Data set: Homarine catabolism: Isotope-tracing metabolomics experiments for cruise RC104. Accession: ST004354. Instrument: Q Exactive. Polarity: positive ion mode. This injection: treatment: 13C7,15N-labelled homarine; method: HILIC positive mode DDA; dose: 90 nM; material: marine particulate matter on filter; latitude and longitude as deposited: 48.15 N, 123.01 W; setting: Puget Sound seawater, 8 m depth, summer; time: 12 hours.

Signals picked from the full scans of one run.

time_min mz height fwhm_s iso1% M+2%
21.48 223.0501 6.9e3 22 - -
21.53 101.0794 7.1e3 18 - -
21.55 234.1335 7.5e3 25 - -
21.55 381.8681 6.8e3 29 - -
21.58 73.0782 9.0e3 17 - -
21.58 392.2873 8.5e3 200 - -
21.62 88.0892 9.2e3 53 - -
21.62 273.9640 8.5e3 154 - -
21.62 151.1311 7.2e3 56 - -
21.64 198.0009 3.3e4 344 - -
21.64 297.9600 1.2e4 166 - -
21.64 102.5359 1.1e4 42 - -
21.64 106.9719 8.8e3 62 - -
21.64 345.9157 7.0e3 60 - -
21.64 315.9207 6.7e3 42 - -
21.66 123.0490 9.3e3 27 - -
21.66 214.9008 6.6e3 33 - -
21.69 181.0308 2.8e4 18 - -
21.69 139.0073 7.7e3 32 - -
21.69 256.2633 7.0e3 45 - -
21.71 211.9519 3.0e4 106 - -
21.71 214.0695 1.5e4 32 - -
21.71 74.0930 8.6e3 61 - -
21.71 72.0775 7.9e3 52 - -
21.71 172.1161 7.4e3 88 - -
21.71 232.1157 7.4e3 7 - -
21.74 259.9629 1.1e4 71 - -
21.74 73.0784 8.0e3 24 - -
21.74 150.0267 7.2e3 73 - -
21.74 99.0921 6.7e3 52 - -
21.76 217.0888 3.1e4 203 - -
21.79 234.9177 8.1e3 83 - -
21.79 243.2067 8.0e3 94 - -
21.81 96.0240 6.7e3 26 - -
21.83 77.0393 1.3e4 126 - -
21.83 112.9315 9.0e3 67 - -
21.83 324.2167 8.8e3 76 - -
21.83 101.0794 8.4e3 14 - -
21.85 74.1011 8.7e3 67 - -
21.87 229.1990 8.0e3 47 - -
